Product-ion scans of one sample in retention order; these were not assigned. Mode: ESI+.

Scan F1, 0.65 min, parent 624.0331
# m/z | RelativeIntensity
622.0288 | 100
540.0038 | 11
477.9868 | 5
558.0145 | 4
475.9917 | 3
393.9683 | 3
624.0325 | 2
413.9752 | 2

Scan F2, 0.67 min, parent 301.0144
# m/z | RelativeIntensity
186.0881 | 100
185.0806 | 53
221.0578 | 52
108.0667 | 20
204.0306 | 17
223.0536 | 16
187.0917 | 14
107.0586 | 12
169.0616 | 10
219.0426 | 8
222.0600 | 6
170.0694 | 6
224.0556 | 5
109.0702 | 4

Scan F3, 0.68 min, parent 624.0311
# m/z | RelativeIntensity
622.0284 | 100
540.0045 | 13
477.9875 | 6
558.0151 | 5
475.9917 | 3
393.9682 | 3
413.9753 | 2

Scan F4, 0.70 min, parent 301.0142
# m/z | RelativeIntensity
186.0885 | 100
185.0805 | 58
221.0570 | 56
108.0674 | 24
107.0592 | 20
187.0917 | 17
204.0302 | 15
223.0553 | 10
222.0620 | 8
219.0415 | 8
169.0632 | 7
170.0685 | 6
224.0588 | 6
158.0698 | 5

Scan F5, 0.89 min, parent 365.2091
# m/z | RelativeIntensity
262.1376 | 100
157.0944 | 66
284.1223 | 56
147.1100 | 54
185.1636 | 50
130.0862 | 44
129.1001 | 43
141.1017 | 40
185.0910 | 33
169.0944 | 31
167.0794 | 29
333.1739 | 28
238.1181 | 24
244.1244 | 23

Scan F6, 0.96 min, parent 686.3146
# m/z | RelativeIntensity
398.2376 | 100
686.3175 | 76
261.1243 | 53
244.1633 | 50
301.1854 | 35
399.2407 | 27
622.0250 | 20
186.0737 | 17
623.0255 | 17
136.0736 | 16
270.1475 | 14
155.0778 | 14
386.0467 | 11
550.1001 | 10

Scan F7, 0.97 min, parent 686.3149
# m/z | RelativeIntensity
398.2374 | 100
686.3195 | 48
244.1642 | 44
261.1235 | 38
399.2412 | 32
136.0606 | 26
184.0913 | 18
472.2433 | 18
348.0736 | 17
622.0228 | 15
540.2094 | 15
127.0817 | 14
245.1667 | 13
226.1128 | 13

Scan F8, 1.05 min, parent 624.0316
# m/z | RelativeIntensity
622.0288 | 100
540.0054 | 14
477.9869 | 5
558.0148 | 5
475.9917 | 3
393.9685 | 3
624.0317 | 3
413.9751 | 2
331.9519 | 2

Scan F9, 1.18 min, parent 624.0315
# m/z | RelativeIntensity
622.0288 | 100
540.0046 | 13
477.9882 | 5
558.0158 | 4
393.9691 | 3
455.9851 | 3
475.9902 | 3
624.0314 | 2

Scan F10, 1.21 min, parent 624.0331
# m/z | RelativeIntensity
622.0288 | 100
540.0046 | 15
477.9870 | 7
393.9695 | 5
558.0150 | 4
475.9916 | 4
413.9755 | 3
455.9865 | 3
624.0327 | 3
541.0065 | 2
351.9580 | 2
415.9702 | 2

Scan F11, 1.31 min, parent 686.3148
# m/z | RelativeIntensity
398.2385 | 100
686.3184 | 81
244.1637 | 62
399.2412 | 60
301.1855 | 54
261.1242 | 43
152.0550 | 31
262.1268 | 27
622.0276 | 25
155.0805 | 21
213.0850 | 19
343.2356 | 19
602.0267 | 19
623.0292 | 18

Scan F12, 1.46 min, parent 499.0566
# m/z | RelativeIntensity
261.0208 | 100
152.0555 | 30
262.0231 | 17
136.0588 | 13
114.0937 | 10
177.0265 | 9
306.0461 | 9
112.0481 | 9
185.0338 | 9
218.0642 | 9
197.1255 | 8
396.1519 | 8
437.1539 | 8
272.1715 | 8

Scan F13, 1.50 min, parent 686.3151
# m/z | RelativeIntensity
398.2365 | 100
244.1641 | 62
686.3167 | 57
301.1852 | 44
226.1527 | 33
399.2498 | 30
622.0315 | 24
540.0079 | 23
261.1257 | 20
147.1093 | 18
408.0921 | 16
129.1035 | 15
126.0664 | 15
181.0643 | 15

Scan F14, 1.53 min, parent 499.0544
# m/z | RelativeIntensity
261.0215 | 100
136.0602 | 46
152.0553 | 22
262.0240 | 18
135.0290 | 10
155.0793 | 10
402.2820 | 10
254.0287 | 8
250.1549 | 8
209.0966 | 8
199.1121 | 8
332.1566 | 7
47.0297 | 7
187.9875 | 7

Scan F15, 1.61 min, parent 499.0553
# m/z | RelativeIntensity
261.0210 | 100
152.0544 | 18
262.0269 | 10
112.0509 | 10
159.0888 | 7
199.0727 | 7
306.0496 | 7
360.1971 | 7
296.1317 | 7
148.0501 | 7
425.0913 | 6
378.1779 | 6
166.0847 | 6
200.1151 | 6

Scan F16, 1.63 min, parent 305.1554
# m/z | RelativeIntensity
305.1556 | 100
120.0815 | 31
129.1032 | 21
110.0693 | 18
177.1668 | 15
234.0760 | 15
143.1285 | 15
129.0636 | 14
138.0143 | 14
180.0946 | 13
109.0609 | 13
184.1075 | 13
231.0465 | 13
130.9607 | 13

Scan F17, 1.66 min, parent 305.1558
# m/z | RelativeIntensity
305.1541 | 100
120.0766 | 15
196.0885 | 14
268.1331 | 12
111.0755 | 12
95.0578 | 11
138.0633 | 11
205.1003 | 11
185.1015 | 11
198.1316 | 11
284.0655 | 11
103.0591 | 10
110.0700 | 10
118.9233 | 10

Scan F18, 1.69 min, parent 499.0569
# m/z | RelativeIntensity
261.0200 | 100
152.0567 | 19
112.0497 | 12
199.0729 | 11
181.0963 | 11
262.0196 | 11
115.0498 | 8
323.1147 | 8
203.0727 | 7
226.0112 | 7
146.0618 | 7
110.0700 | 7
126.0976 | 7
127.0862 | 7

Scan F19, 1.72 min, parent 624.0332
# m/z | RelativeIntensity
622.0287 | 100
540.0049 | 12
477.9882 | 5
558.0132 | 5
475.9899 | 3
455.9863 | 3
393.9695 | 3
624.0324 | 3
415.9709 | 2

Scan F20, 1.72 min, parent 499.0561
# m/z | RelativeIntensity
261.0208 | 100
152.0544 | 29
262.0235 | 21
136.0622 | 18
135.0305 | 18
130.0689 | 14
214.1223 | 11
251.0928 | 10
173.0946 | 10
184.0902 | 9
223.1574 | 9
281.0349 | 8
157.0575 | 8
442.2369 | 8

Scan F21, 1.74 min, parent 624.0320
# m/z | RelativeIntensity
622.0286 | 100
540.0042 | 13
477.9883 | 6
558.0151 | 4
475.9928 | 3
393.9687 | 3
455.9867 | 3
413.9733 | 2

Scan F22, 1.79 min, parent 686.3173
# m/z | RelativeIntensity
398.2382 | 100
686.3149 | 38
244.1631 | 26
301.1906 | 20
622.0228 | 18
226.1517 | 17
399.2414 | 16
270.1436 | 14
152.0571 | 13
232.0924 | 12
245.1653 | 11
602.0176 | 10
380.2296 | 10
338.1576 | 10

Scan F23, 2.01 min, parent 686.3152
# m/z | RelativeIntensity
398.2361 | 100
686.3188 | 57
244.1647 | 53
301.1856 | 34
399.2446 | 30
622.0261 | 28
289.0897 | 16
602.0239 | 12
152.0533 | 11
155.0805 | 11
623.0281 | 11
513.2602 | 10
302.1870 | 10
269.1824 | 9

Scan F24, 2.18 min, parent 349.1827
# m/z | RelativeIntensity
349.1816 | 100
188.0729 | 13
146.0584 | 13
129.0982 | 13
110.0680 | 12
136.0742 | 11
141.0693 | 9
120.1012 | 9
230.1119 | 8
131.0631 | 8
156.1122 | 8
126.9450 | 8
166.0130 | 8
110.0992 | 8

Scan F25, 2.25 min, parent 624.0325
# m/z | RelativeIntensity
622.0286 | 100
540.0049 | 13
477.9878 | 6
558.0150 | 4
393.9701 | 3
475.9927 | 3
455.9859 | 2
624.0322 | 2

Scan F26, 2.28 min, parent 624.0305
# m/z | RelativeIntensity
622.0288 | 100
540.0046 | 12
477.9871 | 5
558.0150 | 4
393.9692 | 3
475.9916 | 3
455.9850 | 3
413.9747 | 2
624.0308 | 2
415.9706 | 2

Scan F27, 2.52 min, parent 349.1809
# m/z | RelativeIntensity
349.1806 | 100
188.0672 | 15
120.0788 | 11
175.1200 | 10
253.1634 | 9
274.1902 | 8
155.0857 | 8
159.0916 | 7
102.0506 | 7
150.0567 | 7
196.1472 | 7
110.0714 | 6
197.0224 | 6
174.1379 | 6

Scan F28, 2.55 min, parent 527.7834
# m/z | RelativeIntensity
200.1393 | 100
147.0736 | 48
183.1460 | 39
110.0695 | 37
143.1190 | 34
414.2180 | 28
183.1107 | 27
453.2105 | 26
129.1006 | 26
136.0706 | 25
479.2202 | 24
185.0918 | 24
152.0539 | 23
129.0633 | 23

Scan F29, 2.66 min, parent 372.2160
# m/z | RelativeIntensity
173.1250 | 100
229.1515 | 89
129.1013 | 86
120.0826 | 31
175.1169 | 30
254.1487 | 25
158.0932 | 23
144.0813 | 20
147.1131 | 18
54.9854 | 18
152.0550 | 18
196.1424 | 17
159.0893 | 17
297.1528 | 17

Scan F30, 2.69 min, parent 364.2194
# m/z | RelativeIntensity
129.1000 | 100
226.1530 | 82
305.1557 | 41
147.1097 | 32
173.0891 | 32
110.0700 | 26
131.0790 | 25
103.0570 | 25
112.0854 | 24
357.2472 | 24
240.1307 | 24
260.1911 | 22
166.1041 | 22
167.0401 | 22

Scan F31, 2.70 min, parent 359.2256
# m/z | RelativeIntensity
201.1220 | 100
156.1003 | 43
214.1545 | 41
158.0894 | 41
175.1160 | 40
229.1205 | 29
115.0874 | 26
129.1012 | 25
187.1022 | 22
110.0692 | 21
202.1209 | 21
129.0669 | 21
246.1514 | 17
250.0448 | 16

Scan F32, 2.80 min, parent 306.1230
# m/z | RelativeIntensity
288.1128 | 100
306.1249 | 48
268.1045 | 45
227.0665 | 30
245.0686 | 25
190.0561 | 25
289.1129 | 20
245.1075 | 19
129.1011 | 19
217.0362 | 17
218.0510 | 16
219.0591 | 15
229.0756 | 15
176.0769 | 14

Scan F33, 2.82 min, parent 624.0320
# m/z | RelativeIntensity
622.0286 | 100
540.0046 | 12
477.9883 | 5
558.0158 | 4
455.9844 | 3
624.0315 | 3
475.9917 | 2
393.9691 | 2

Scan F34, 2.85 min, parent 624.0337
# m/z | RelativeIntensity
622.0286 | 100
540.0047 | 13
477.9875 | 6
558.0140 | 4
475.9921 | 4
455.9846 | 4
393.9687 | 3
624.0350 | 3
413.9767 | 3
331.9513 | 3

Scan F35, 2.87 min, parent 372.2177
# m/z | RelativeIntensity
129.1006 | 100
173.1276 | 69
229.1536 | 54
186.1218 | 25
230.1563 | 11
110.0705 | 10
169.0597 | 10
215.1349 | 9
174.1287 | 8
102.0530 | 8
196.1069 | 8
183.1474 | 6
279.1426 | 6
187.1243 | 6

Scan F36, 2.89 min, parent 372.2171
# m/z | RelativeIntensity
173.1267 | 100
229.1537 | 70
129.1010 | 67
186.1220 | 41
128.1058 | 16
230.1587 | 13
156.0745 | 13
130.1027 | 10
101.1045 | 10
174.1283 | 9
215.1401 | 9
169.0968 | 9
110.0721 | 9
141.0656 | 8

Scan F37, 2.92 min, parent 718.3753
# m/z | RelativeIntensity
342.1290 | 100
241.0806 | 72
360.1393 | 32
129.0997 | 31
259.0898 | 31
213.0857 | 30
195.0799 | 29
298.1385 | 28
343.1275 | 27
110.0712 | 27
332.1397 | 27
141.0968 | 24
203.1088 | 24
492.2929 | 22

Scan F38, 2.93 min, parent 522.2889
# m/z | RelativeIntensity
328.1086 | 100
346.1187 | 86
372.6975 | 33
185.1630 | 29
213.1551 | 27
347.1171 | 26
110.0699 | 21
136.0723 | 20
129.0637 | 14
129.1004 | 13
200.1363 | 12
323.1612 | 12
201.1178 | 12
329.1062 | 12

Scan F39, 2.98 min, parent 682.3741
# m/z | RelativeIntensity
342.1258 | 100
169.0944 | 74
240.1331 | 72
141.1011 | 69
213.0879 | 55
311.1701 | 55
241.0799 | 45
413.1633 | 37
408.2180 | 37
110.0693 | 36
129.1011 | 34
316.1079 | 34
360.1366 | 32
241.1335 | 29

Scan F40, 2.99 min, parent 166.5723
# m/z | RelativeIntensity
128.0486 | 100
163.0657 | 96
148.0538 | 80
136.0554 | 71
132.0225 | 62
161.0506 | 62
109.0423 | 61
155.0596 | 41
129.0468 | 34
147.0499 | 34
135.0493 | 32
153.0378 | 31
161.0224 | 28
122.0407 | 28

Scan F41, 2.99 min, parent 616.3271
# m/z | RelativeIntensity
243.1321 | 100
215.1385 | 60
129.1012 | 58
195.0870 | 38
133.0609 | 37
356.2180 | 37
185.1268 | 34
110.0697 | 31
173.0546 | 24
156.0787 | 24
261.1163 | 24
112.0813 | 23
226.1167 | 22
190.0844 | 21

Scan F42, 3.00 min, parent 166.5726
# m/z | RelativeIntensity
148.0545 | 100
136.0540 | 97
163.0645 | 87
155.0571 | 55
116.0504 | 53
109.0446 | 46
134.0403 | 44
135.0442 | 41
133.0288 | 33
161.0486 | 31
159.0443 | 26
144.0551 | 26
162.0242 | 26
154.0641 | 25

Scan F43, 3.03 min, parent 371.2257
# m/z | RelativeIntensity
288.1487 | 100
245.1076 | 77
332.1391 | 45
110.0710 | 44
129.1010 | 41
231.0883 | 25
253.1584 | 25
175.1154 | 22
333.1394 | 21
268.1426 | 19
253.0937 | 19
133.0871 | 18
191.0626 | 16
136.0774 | 16

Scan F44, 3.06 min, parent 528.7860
# m/z | RelativeIntensity
230.0740 | 100
129.1009 | 82
187.1052 | 68
230.1481 | 46
185.0536 | 41
298.1395 | 34
171.1100 | 25
202.0804 | 24
186.0882 | 22
299.1694 | 22
213.0500 | 21
212.0643 | 21
212.1358 | 21
226.1515 | 20

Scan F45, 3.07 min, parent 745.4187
# m/z | RelativeIntensity
745.4167 | 100
253.1676 | 23
110.0697 | 14
156.0750 | 12
248.1217 | 10
146.0674 | 9
399.2326 | 8
225.1199 | 8
407.2031 | 8
402.2151 | 7
115.0839 | 7
382.2044 | 7
127.0854 | 6
297.1485 | 6

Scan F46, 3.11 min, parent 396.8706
# m/z | RelativeIntensity
120.0790 | 100
110.0695 | 51
201.1227 | 35
282.1197 | 21
136.0726 | 19
197.1032 | 18
129.1030 | 16
121.0849 | 14
353.1555 | 14
183.1103 | 13
130.0831 | 13
115.9561 | 13
195.0863 | 13
103.0524 | 12

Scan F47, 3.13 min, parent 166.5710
# m/z | RelativeIntensity
136.0526 | 100
148.0531 | 66
163.0634 | 64
155.0572 | 63
135.0454 | 46
116.0457 | 39
128.0474 | 38
161.0224 | 21
137.0566 | 20
132.0212 | 19
109.0431 | 18
164.0662 | 18
133.0299 | 16
146.0354 | 12

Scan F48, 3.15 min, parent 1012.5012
# m/z | RelativeIntensity
342.1258 | 100
1012.4882 | 55
617.3520 | 54
413.1634 | 53
354.1172 | 43
797.4207 | 40
360.1346 | 32
431.1682 | 31
709.2823 | 27
332.1370 | 25
204.0803 | 25
530.3181 | 23
414.1612 | 22
452.2119 | 22

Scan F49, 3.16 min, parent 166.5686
# m/z | RelativeIntensity
148.0507 | 100
136.0513 | 97
163.0609 | 94
155.0551 | 52
128.0449 | 41
116.0458 | 40
135.0430 | 38
109.0403 | 38
132.0197 | 30
161.0232 | 25
158.0350 | 22
133.0268 | 20
134.0362 | 17
161.0450 | 15

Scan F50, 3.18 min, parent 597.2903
# m/z | RelativeIntensity
129.0970 | 100
409.0740 | 48
110.0678 | 46
303.0918 | 44
319.1631 | 42
241.1255 | 36
217.0737 | 34
174.0534 | 33
201.1143 | 33
98.0569 | 33
172.1031 | 33
337.0622 | 30
582.2830 | 29
146.0583 | 28

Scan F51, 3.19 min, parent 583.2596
# m/z | RelativeIntensity
258.0983 | 100
136.0704 | 76
129.0618 | 62
102.0501 | 57
175.1116 | 48
259.0999 | 40
488.2690 | 38
304.1507 | 34
187.0660 | 32
247.0974 | 30
332.1197 | 25
489.2660 | 24
230.1027 | 24
393.1650 | 24

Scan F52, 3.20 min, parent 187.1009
# m/z | RelativeIntensity
136.0508 | 100
163.0616 | 80
100.9301 | 60
118.9381 | 56
167.0721 | 51
135.0423 | 51
148.0509 | 45
116.0457 | 42
175.0592 | 34
137.0568 | 32
165.0621 | 26
158.0349 | 26
122.0328 | 25
161.0572 | 25

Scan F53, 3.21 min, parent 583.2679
# m/z | RelativeIntensity
136.0721 | 100
258.1018 | 70
102.0529 | 66
129.0631 | 45
175.1174 | 40
329.1389 | 39
221.0880 | 36
129.0978 | 35
269.1162 | 33
488.2768 | 30
247.0999 | 29
187.0665 | 28
215.1326 | 27
489.2795 | 27

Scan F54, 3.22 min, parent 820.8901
# m/z | RelativeIntensity
342.1233 | 100
413.1595 | 61
640.3539 | 37
472.2682 | 28
259.0884 | 25
298.1331 | 25
431.1677 | 24
360.1342 | 24
213.0820 | 23
241.0786 | 23
473.2698 | 21
606.3101 | 21
343.1248 | 18
641.3548 | 16

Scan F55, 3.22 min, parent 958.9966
# m/z | RelativeIntensity
240.1289 | 100
413.1620 | 73
342.1230 | 69
431.1677 | 65
743.4048 | 49
360.1338 | 48
937.5262 | 42
958.9935 | 41
744.4319 | 37
414.1602 | 36
343.1274 | 33
241.0771 | 31
479.2531 | 30
343.2285 | 29

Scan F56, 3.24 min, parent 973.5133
# m/z | RelativeIntensity
342.1268 | 100
413.1656 | 95
240.1327 | 84
360.1374 | 65
431.1749 | 61
479.2577 | 40
169.0974 | 39
973.5178 | 39
241.0795 | 31
758.4248 | 29
354.1185 | 27
414.1670 | 25
343.1295 | 23
316.1118 | 22

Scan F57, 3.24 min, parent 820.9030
# m/z | RelativeIntensity
342.1284 | 100
413.1660 | 40
241.0780 | 39
360.1342 | 31
472.2722 | 26
640.3612 | 25
605.8140 | 23
213.0860 | 22
195.0757 | 20
324.1172 | 20
606.3170 | 19
298.1381 | 18
431.1722 | 18
316.1082 | 17

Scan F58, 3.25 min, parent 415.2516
# m/z | RelativeIntensity
129.1015 | 100
219.0251 | 71
316.1133 | 61
110.0706 | 55
143.1172 | 50
333.1414 | 37
120.0787 | 37
168.0755 | 31
183.1492 | 28
334.1420 | 27
201.1234 | 27
300.1886 | 24
243.1366 | 23
133.0850 | 23

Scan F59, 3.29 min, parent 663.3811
# m/z | RelativeIntensity
332.1410 | 100
314.1309 | 46
333.1437 | 31
622.0300 | 31
230.0764 | 29
129.1023 | 27
110.0717 | 23
374.1213 | 20
241.0795 | 19
201.1233 | 18
356.1108 | 16
456.2912 | 16
283.1391 | 15
369.1765 | 15

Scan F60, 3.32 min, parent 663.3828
# m/z | RelativeIntensity
332.1407 | 100
230.0752 | 95
314.1312 | 46
622.0321 | 34
129.1012 | 34
201.1242 | 32
333.1449 | 30
456.2935 | 27
200.1383 | 25
663.3813 | 24
439.2633 | 24
241.0794 | 22
185.0561 | 20
374.1211 | 20

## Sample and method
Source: Homo sapiens
Mass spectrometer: maXis
Study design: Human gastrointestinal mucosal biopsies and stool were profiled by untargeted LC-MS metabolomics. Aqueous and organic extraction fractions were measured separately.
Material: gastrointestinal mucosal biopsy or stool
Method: aqueous extract, maXis
Title: Human dataset
